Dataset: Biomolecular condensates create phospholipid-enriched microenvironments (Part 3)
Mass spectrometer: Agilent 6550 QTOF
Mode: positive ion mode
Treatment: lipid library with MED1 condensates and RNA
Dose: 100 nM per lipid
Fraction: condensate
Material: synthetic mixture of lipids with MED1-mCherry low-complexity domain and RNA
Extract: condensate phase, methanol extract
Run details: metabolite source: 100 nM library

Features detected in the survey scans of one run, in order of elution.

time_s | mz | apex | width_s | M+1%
1101 | 278.145 | 4.6e3 | 25 | -
1101 | 227.128 | 4.2e3 | 25 | -
1101 | 253.178 | 4.2e3 | 98 | -
1101 | 292.920 | 4.0e3 | 89 | -
1101 | 303.227 | 3.0e3 | 64 | -
1101 | 211.169 | 2.4e3 | 6 | -
1101 | 148.982 | 2.1e3 | 6 | -
1102 | 376.211 | 5.6e3 | 105 | -
1102 | 349.271 | 3.9e3 | 98 | -
1102 | 245.188 | 3.7e3 | 18 | -
1102 | 327.079 | 3.2e3 | 92 | -
1102 | 285.132 | 3.0e3 | 23 | -
1102 | 266.181 | 2.8e3 | 32 | -
1102 | 357.310 | 2.7e3 | 24 | -
1102 | 261.221 | 2.6e3 | 14 | -
1102 | 398.165 | 2.2e3 | 9 | -
1103 | 291.157 | 2.3e4 | 104 | -
1103 | 352.081 | 1.1e4 | 124 | -
1103 | 419.241 | 7.2e3 | 99 | -
1103 | 195.065 | 3.8e3 | 21 | -
1103 | 336.185 | 2.4e3 | 11 | -
1103 | 241.106 | 2.2e3 | 10 | -
1104 | 261.111 | 9.9e3 | 131 | -
1104 | 280.162 | 6.6e3 | 114 | -
1104 | 716.492 | 4.8e3 | 106 | -
1104 | 171.103 | 2.9e3 | 11 | -
1104 | 217.120 | 2.8e3 | 12 | -
1104 | 321.914 | 2.3e3 | 5 | -
1104 | 183.138 | 2.0e3 | 11 | -
1105 | 255.194 | 5.8e3 | 107 | -
1105 | 251.162 | 5.4e3 | 106 | -
1105 | 323.218 | 4.3e3 | 100 | -
1105 | 275.237 | 3.6e3 | 19 | -
1105 | 256.192 | 3.6e3 | 96 | -
1105 | 193.122 | 3.2e3 | 32 | -
1105 | 421.333 | 3.2e3 | 27 | -
1105 | 220.934 | 3.1e3 | 75 | -
1105 | 305.269 | 3.0e3 | 11 | -
1105 | 292.277 | 2.6e3 | 15 | -
1105 | 324.187 | 2.5e3 | 6 | -
1105 | 268.162 | 2.1e3 | 6 | -
1106 | 277.144 | 2.0e4 | 113 | -
1106 | 223.095 | 9.4e3 | 123 | -
1106 | 199.134 | 2.9e3 | 50 | -
1106 | 111.090 | 2.7e3 | 15 | -
1106 | 353.082 | 2.7e3 | 16 | -
1106 | 657.361 | 2.4e3 | 12 | -
1106 | 273.110 | 2.4e3 | 25 | -
1107 | 106.086 | 3.9e4 | 31 | 7
1107 | 269.209 | 1.4e4 | 111 | 22
1107 | 331.151 | 9.6e3 | 79 | -
1107 | 210.120 | 4.4e3 | 51 | -
1107 | 339.225 | 4.3e3 | 20 | -
1107 | 321.204 | 3.7e3 | 91 | -
1107 | 213.112 | 3.5e3 | 85 | -
1107 | 363.321 | 3.3e3 | 81 | -
1107 | 292.192 | 3.2e3 | 95 | -
1107 | 233.190 | 2.8e3 | 26 | -
1107 | 129.065 | 2.6e3 | 20 | -
1107 | 319.152 | 2.4e3 | 8 | -
1107 | 306.176 | 2.0e3 | 9 | -
1108 | 317.172 | 2.3e4 | 118 | -
1108 | 363.178 | 1.4e4 | 122 | -
1108 | 335.181 | 1.3e4 | 120 | -
1108 | 259.198 | 4.6e3 | 20 | -
1108 | 349.233 | 3.3e3 | 95 | -
1108 | 303.268 | 3.1e3 | 40 | -
1108 | 181.122 | 2.5e3 | 21 | -
1108 | 327.999 | 2.4e3 | 8 | -
1108 | 401.301 | 2.2e3 | 22 | -
1109 | 176.139 | 8.8e3 | 135 | -
1109 | 255.157 | 6.7e3 | 99 | -
1109 | 357.128 | 5.9e3 | 68 | -
1109 | 263.126 | 4.0e3 | 54 | -
1109 | 271.199 | 3.7e3 | 28 | -
1109 | 322.295 | 3.0e3 | 35 | -
1109 | 373.268 | 2.8e3 | 27 | -
1109 | 328.288 | 2.2e3 | 10 | -
1109 | 987.188 | 2.2e3 | 23 | -
1110 | 175.112 | 2.7e3 | 6 | -
1110 | 270.144 | 2.5e3 | 8 | -
1110 | 354.283 | 2.4e3 | 21 | -
1111 | 331.188 | 1.5e4 | 94 | -
1111 | 265.214 | 3.7e3 | 56 | -
1111 | 382.241 | 2.8e3 | 12 | -
1111 | 1009.171 | 2.4e3 | 29 | -
1111 | 385.342 | 2.3e3 | 4 | -
1112 | 229.143 | 4.8e3 | 69 | -
1112 | 287.232 | 4.1e3 | 17 | -
1112 | 349.306 | 3.8e3 | 102 | -
1112 | 102.055 | 3.0e3 | 33 | -
1112 | 181.085 | 2.9e3 | 37 | -
1112 | 256.263 | 2.2e3 | 5 | -
1112 | 253.245 | 2.2e3 | 19 | -
1113 | 209.079 | 1.2e4 | 115 | -
1113 | 227.201 | 7.6e3 | 147 | -
1113 | 299.223 | 7.4e3 | 25 | -
1113 | 169.087 | 6.9e3 | 74 | -
1113 | 304.900 | 5.9e3 | 89 | -
1113 | 260.161 | 3.8e3 | 13 | -
1113 | 308.279 | 3.6e3 | 23 | -
1113 | 229.180 | 3.5e3 | 13 | -
1113 | 278.264 | 3.5e3 | 97 | -
1113 | 449.338 | 3.1e3 | 50 | -
1113 | 155.107 | 2.3e3 | 22 | -
1114 | 264.196 | 4.8e3 | 98 | -
1114 | 211.095 | 4.7e3 | 87 | -
1114 | 285.242 | 4.2e3 | 6 | -
1114 | 323.257 | 3.3e3 | 83 | -
1114 | 340.082 | 2.9e3 | 39 | -
1114 | 203.143 | 2.9e3 | 55 | -
1114 | 451.316 | 2.7e3 | 64 | -
1115 | 283.263 | 6.3e3 | 29 | -
1115 | 338.342 | 5.9e3 | 112 | -
1115 | 265.141 | 5.6e3 | 89 | -
1115 | 349.163 | 5.2e3 | 10 | -
1115 | 357.203 | 3.4e3 | 95 | -
1115 | 230.175 | 2.8e3 | 11 | -
1116 | 265.179 | 9.3e3 | 196 | -
1116 | 322.913 | 7.6e3 | 115 | -
1116 | 236.171 | 6.3e3 | 109 | -
1116 | 228.232 | 4.1e3 | 100 | -
1116 | 385.302 | 3.9e3 | 19 | -
1116 | 280.205 | 3.8e3 | 69 | -
1116 | 95.085 | 3.4e3 | 94 | -
1116 | 207.100 | 3.3e3 | 94 | -
1116 | 413.335 | 3.1e3 | 35 | -
1117 | 184.144 | 4.0e3 | 101 | -
1117 | 204.121 | 3.6e3 | 96 | -
1117 | 399.319 | 3.4e3 | 34 | -
1117 | 359.245 | 3.1e3 | 10 | -
1118 | 310.237 | 1.0e4 | 42 | -
1118 | 163.039 | 4.7e3 | 26 | -
1118 | 137.060 | 4.1e3 | 62 | -
1118 | 235.204 | 3.9e3 | 18 | -
1118 | 345.201 | 3.8e3 | 58 | -
1118 | 253.108 | 3.7e3 | 26 | -
1119 | 261.242 | 5.7e3 | 36 | -
1119 | 259.200 | 4.5e3 | 9 | -
1119 | 191.107 | 3.8e3 | 42 | -
1119 | 275.257 | 3.8e3 | 23 | -
1120 | 339.225 | 5.0e3 | 11 | -
1120 | 88.075 | 4.7e3 | 28 | -
1120 | 313.143 | 4.4e3 | 9 | -
1120 | 299.256 | 4.2e3 | 16 | -
1121 | 257.176 | 6.1e3 | 25 | -
1121 | 165.091 | 4.7e3 | 71 | -
1122 | 165.055 | 5.6e3 | 70 | -
1122 | 205.159 | 5.5e3 | 105 | -
1123 | 411.286 | 6.6e3 | 127 | -
1123 | 643.346 | 4.8e3 | 22 | -
1123 | 340.214 | 4.6e3 | 61 | -
1125 | 381.239 | 9.4e3 | 187 | -
1125 | 143.118 | 6.7e3 | 49 | -
1126 | 296.209 | 6.5e3 | 105 | -
1127 | 198.159 | 8.0e3 | 121 | -
1127 | 205.086 | 7.9e3 | 126 | -
1127 | 173.090 | 6.0e3 | 29 | -
1128 | 171.138 | 5.8e3 | 110 | -
1128 | 267.195 | 5.5e3 | 120 | -
1129 | 332.954 | 7.3e3 | 56 | -
1130 | 341.199 | 6.9e3 | 118 | -
1130 | 239.126 | 6.5e3 | 124 | -
1131 | 255.232 | 7.2e3 | 131 | -
1132 | 345.117 | 1.8e4 | 89 | -
1132 | 303.198 | 7.0e3 | 125 | -
1132 | 313.197 | 6.9e3 | 27 | -
1133 | 239.163 | 8.8e3 | 118 | -
1133 | 241.216 | 8.7e3 | 165 | -
1135 | 277.251 | 9.3e3 | 103 | -
1135 | 215.128 | 9.0e3 | 148 | -
1136 | 267.158 | 1.0e4 | 205 | -
1136 | 327.255 | 8.2e3 | 12 | -
1137 | 412.281 | 1.1e4 | 80 | -
1137 | 121.051 | 9.6e3 | 151 | -
1138 | 328.112 | 2.0e4 | 92 | -
1139 | 309.170 | 8.0e3 | 147 | -
1140 | 323.185 | 8.5e3 | 140 | -
1140 | 227.159 | 7.9e3 | 72 | -
1146 | 407.073 | 1.1e4 | 74 | -
1152 | 335.179 | 8.1e3 | 10 | -
1154 | 323.185 | 9.1e3 | 46 | -
1158 | 309.168 | 8.4e3 | 9 | -
1160 | 332.954 | 7.6e3 | 33 | -
1162 | 291.266 | 9.4e3 | 104 | -
1163 | 341.198 | 7.2e3 | 12 | -
1168 | 328.212 | 9.3e3 | 141 | -
1168 | 205.086 | 8.2e3 | 17 | -
1170 | 327.209 | 1.3e4 | 198 | -
1170 | 249.221 | 1.2e4 | 211 | -
1170 | 318.088 | 9.7e3 | 36 | -
1171 | 277.251 | 8.4e3 | 27 | -
1172 | 215.128 | 8.5e3 | 23 | -
1172 | 241.217 | 7.0e3 | 9 | -
1175 | 420.332 | 8.8e3 | 122 | -
1176 | 121.051 | 9.0e3 | 16 | -
1176 | 313.195 | 8.8e3 | 33 | -
1177 | 165.054 | 7.5e3 | 17 | -
1184 | 177.088 | 7.8e3 | 18 | -
1185 | 342.226 | 7.1e3 | 13 | -
1188 | 249.108 | 1.2e4 | 117 | -
1192 | 239.163 | 9.7e3 | 51 | -
1195 | 169.086 | 7.6e3 | 14 | -
1197 | 412.281 | 7.9e3 | 5 | -
1199 | 227.159 | 7.8e3 | 9 | -
1202 | 277.251 | 8.0e3 | 9 | -
1209 | 381.239 | 9.4e3 | 15 | -
1211 | 149.059 | 1.2e4 | 148 | -
1222 | 328.213 | 9.3e3 | 5 | -
1224 | 385.091 | 1.6e4 | 210 | -
1241 | 309.044 | 9.9e3 | 30 | -
1258 | 328.212 | 9.8e3 | 6 | -
1260 | 165.054 | 1.0e4 | 6 | -
1263 | 265.252 | 9.7e3 | 8 | -
1264 | 353.157 | 8.9e3 | 14 | -
1268 | 352.154 | 5.2e4 | 149 | -
1273 | 257.175 | 9.8e3 | 8 | -
1275 | 265.252 | 9.5e3 | 7 | -
1276 | 132.065 | 2.0e4 | 328 | -
1276 | 138.091 | 1.6e4 | 289 | -
1278 | 367.171 | 1.9e4 | 148 | -
1286 | 379.182 | 1.6e4 | 137 | -
1289 | 249.108 | 1.1e4 | 47 | -
1295 | 249.221 | 1.0e4 | 7 | -
1300 | 381.238 | 1.2e4 | 135 | -
1303 | 461.358 | 1.4e4 | 261 | -
1304 | 279.198 | 1.1e4 | 94 | -
1307 | 249.108 | 1.2e4 | 13 | -
1324 | 160.059 | 5.2e4 | 326 | -
1329 | 247.129 | 1.2e4 | 33 | -
1330 | 371.249 | 3.9e4 | 434 | -
1330 | 238.224 | 1.3e4 | 220 | -
1335 | 357.990 | 1.2e4 | 12 | -
1357 | 249.184 | 1.3e4 | 13 | -
1358 | 247.130 | 1.1e4 | 11 | -
1361 | 399.248 | 2.4e4 | 357 | -
1361 | 381.238 | 1.2e4 | 13 | -
1363 | 315.983 | 1.2e4 | 7 | -
1365 | 267.158 | 1.3e4 | 9 | -
1376 | 427.279 | 1.3e4 | 7 | -
1380 | 318.938 | 4.4e4 | 180 | -
1381 | 312.986 | 2.6e4 | 162 | -
1381 | 314.983 | 2.1e4 | 139 | -
1381 | 279.194 | 1.9e4 | 86 | -
1383 | 332.953 | 1.4e4 | 40 | -
1387 | 249.183 | 1.5e4 | 36 | -
1388 | 353.239 | 2.7e4 | 358 | -
1391 | 239.163 | 2.0e4 | 106 | -
1391 | 171.133 | 1.5e4 | 120 | -
1392 | 327.998 | 3.1e4 | 139 | -
1392 | 513.944 | 1.5e4 | 125 | -
1393 | 306.129 | 2.8e4 | 298 | -
1396 | 239.159 | 2.0e4 | 17 | -
1402 | 149.058 | 1.5e4 | 77 | -
1405 | 236.005 | 1.5e4 | 47 | -
1407 | 344.113 | 1.4e4 | 20 | -
1408 | 253.143 | 2.9e4 | 149 | -
1408 | 252.237 | 2.7e4 | 6 | -
1419 | 357.989 | 1.7e4 | 145 | -
1422 | 204.112 | 1.4e4 | 17 | -
1429 | 171.134 | 1.5e4 | 9 | -
1429 | 138.089 | 1.4e4 | 9 | -
1432 | 249.106 | 3.1e4 | 146 | -
1435 | 204.111 | 1.5e4 | 31 | -
1438 | 310.234 | 3.7e4 | 150 | -
1448 | 239.159 | 1.9e4 | 10 | -
1455 | 310.231 | 3.7e4 | 6 | -
1465 | 327.209 | 1.4e4 | 34 | -
1470 | 352.155 | 1.2e4 | 55 | -
1476 | 239.160 | 2.2e4 | 32 | -
1492 | 323.184 | 1.2e4 | 63 | -
1494 | 219.102 | 7.4e3 | 14 | -
1496 | 327.205 | 1.6e4 | 18 | -
1497 | 209.116 | 3.9e4 | 402 | -
1498 | 313.194 | 1.4e4 | 56 | -
1498 | 247.225 | 7.0e3 | 5 | -
1500 | 239.127 | 1.0e4 | 7 | -
1500 | 210.118 | 7.4e3 | 21 | -
1501 | 317.082 | 2.0e4 | 58 | -
1502 | 367.171 | 1.0e4 | 41 | -
1502 | 281.173 | 8.4e3 | 22 | -
1502 | 291.227 | 7.6e3 | 12 | -
1502 | 354.241 | 5.0e3 | 15 | -
1503 | 227.159 | 1.3e4 | 70 | -
1503 | 427.279 | 1.2e4 | 78 | -
1503 | 229.085 | 5.4e3 | 17 | -
1504 | 275.254 | 6.6e3 | 18 | -
1504 | 201.110 | 5.3e3 | 8 | -
1505 | 275.163 | 5.7e3 | 19 | -
1506 | 313.141 | 6.1e3 | 19 | -
1507 | 229.177 | 4.5e3 | 11 | -
1509 | 257.173 | 2.6e4 | 157 | -
1509 | 239.197 | 7.4e3 | 17 | -
1510 | 165.089 | 2.9e4 | 154 | -
1510 | 239.161 | 2.8e4 | 17 | -
1510 | 331.186 | 1.6e4 | 46 | -
1510 | 267.156 | 1.6e4 | 58 | -
1510 | 215.126 | 1.5e4 | 55 | -
1510 | 239.125 | 1.2e4 | 16 | -
1510 | 183.099 | 9.3e3 | 33 | -
1510 | 199.167 | 8.7e3 | 26 | -
1510 | 249.145 | 7.1e3 | 21 | -
1510 | 328.110 | 7.1e3 | 19 | -
1510 | 265.212 | 6.9e3 | 16 | -
1510 | 111.087 | 6.7e3 | 13 | -
1510 | 339.221 | 6.5e3 | 21 | -
1510 | 233.187 | 6.1e3 | 11 | -
1510 | 281.245 | 5.8e3 | 11 | -
1510 | 270.171 | 5.7e3 | 24 | -
1510 | 241.144 | 5.0e3 | 20 | -
1510 | 367.990 | 4.9e3 | 20 | -
1511 | 327.209 | 1.7e4 | 19 | -
1511 | 300.164 | 1.3e4 | 37 | -
1511 | 282.277 | 1.1e4 | 37 | -
1511 | 316.161 | 7.8e3 | 19 | -
1511 | 193.119 | 6.0e3 | 11 | -
1511 | 297.226 | 5.9e3 | 27 | -
1511 | 264.238 | 4.6e3 | 6 | -
1511 | 190.106 | 3.8e3 | 24 | -
1512 | 247.128 | 5.3e4 | 34 | 16
1512 | 238.223 | 2.3e4 | 154 | 19
1512 | 223.123 | 8.3e3 | 24 | -
1512 | 289.245 | 8.2e3 | 24 | -
1512 | 317.171 | 7.2e3 | 29 | -
1512 | 227.127 | 6.3e3 | 32 | -
1512 | 278.259 | 5.4e3 | 12 | -
1512 | 265.144 | 4.9e3 | 9 | -
1512 | 177.126 | 4.8e3 | 14 | -
1512 | 173.085 | 4.5e3 | 7 | -
1512 | 415.245 | 4.0e3 | 27 | -
1512 | 215.092 | 3.8e3 | 8 | -
1513 | 347.181 | 4.5e4 | 40 | 23
1513 | 252.239 | 3.9e4 | 140 | -
1513 | 249.219 | 1.8e4 | 79 | -
1513 | 301.140 | 1.0e4 | 25 | -
1513 | 334.169 | 9.4e3 | 29 | -
1513 | 287.232 | 8.8e3 | 29 | -
1513 | 153.088 | 8.5e3 | 30 | -
1513 | 64.014 | 7.6e3 | 34 | -
1513 | 253.175 | 7.2e3 | 22 | -
1513 | 358.222 | 6.9e3 | 22 | -
1513 | 109.064 | 5.5e3 | 29 | -
1513 | 166.092 | 4.2e3 | 9 | -
1513 | 169.119 | 4.0e3 | 9 | -
1513 | 421.334 | 3.8e3 | 16 | -
1513 | 428.283 | 3.4e3 | 27 | -
1513 | 345.203 | 3.3e3 | 9 | -
1514 | 162.097 | 1.9e4 | 98 | -
1514 | 265.250 | 1.8e4 | 79 | -
1514 | 273.218 | 1.6e4 | 55 | -
1514 | 259.199 | 1.5e4 | 47 | -
1514 | 181.047 | 1.2e4 | 34 | -
1514 | 205.156 | 9.5e3 | 27 | -
1514 | 247.223 | 9.0e3 | 16 | -
1514 | 211.167 | 7.0e3 | 16 | -
1514 | 301.170 | 5.5e3 | 14 | -
1514 | 139.110 | 4.4e3 | 6 | -
1514 | 137.095 | 4.0e3 | 23 | -
1514 | 197.116 | 3.8e3 | 6 | -
1514 | 270.141 | 3.8e3 | 14 | -
1514 | 153.126 | 3.5e3 | 7 | -
1514 | 275.199 | 3.4e3 | 21 | -
1514 | 675.466 | 3.0e3 | 21 | -
1515 | 169.084 | 4.2e4 | 154 | -
1515 | 209.078 | 1.7e4 | 43 | -
1515 | 351.077 | 1.7e4 | 29 | -
1515 | 261.239 | 1.1e4 | 31 | -
1515 | 104.990 | 8.6e3 | 17 | -
1515 | 155.029 | 7.9e3 | 20 | -
1515 | 261.220 | 7.3e3 | 13 | -
1515 | 258.173 | 7.2e3 | 17 | -
1515 | 241.177 | 5.2e3 | 22 | -
1515 | 264.241 | 5.1e3 | 6 | -
1515 | 347.010 | 4.1e3 | 11 | -
1515 | 271.224 | 3.3e3 | 17 | -
1515 | 324.189 | 3.2e3 | 7 | -
1516 | 213.146 | 1.4e4 | 42 | -
1516 | 255.232 | 1.2e4 | 18 | -
1516 | 167.104 | 5.4e3 | 17 | -
1516 | 244.189 | 3.9e3 | 18 | -
1516 | 381.167 | 3.8e3 | 7 | -
1516 | 272.256 | 3.4e3 | 19 | -
1516 | 153.055 | 3.3e3 | 20 | -
1516 | 268.127 | 2.9e3 | 12 | -
1516 | 270.249 | 2.9e3 | 21 | -
1517 | 337.060 | 1.7e4 | 25 | 12
1517 | 205.119 | 3.5e3 | 22 | -
1517 | 342.014 | 2.7e3 | 5 | -
1518 | 349.303 | 5.7e3 | 10 | -
1518 | 81.029 | 5.3e3 | 17 | -
1518 | 359.043 | 4.8e3 | 15 | -
1518 | 275.167 | 4.6e3 | 13 | -
1518 | 373.058 | 3.4e3 | 12 | -
1518 | 111.045 | 2.9e3 | 10 | -
1518 | 355.254 | 2.8e3 | 17 | -
1518 | 183.174 | 2.7e3 | 7 | -
1519 | 367.222 | 2.5e4 | 440 | 26
1519 | 115.078 | 2.7e3 | 9 | -
1519 | 363.253 | 2.4e3 | 14 | -
1520 | 379.182 | 3.3e4 | 22 | 19
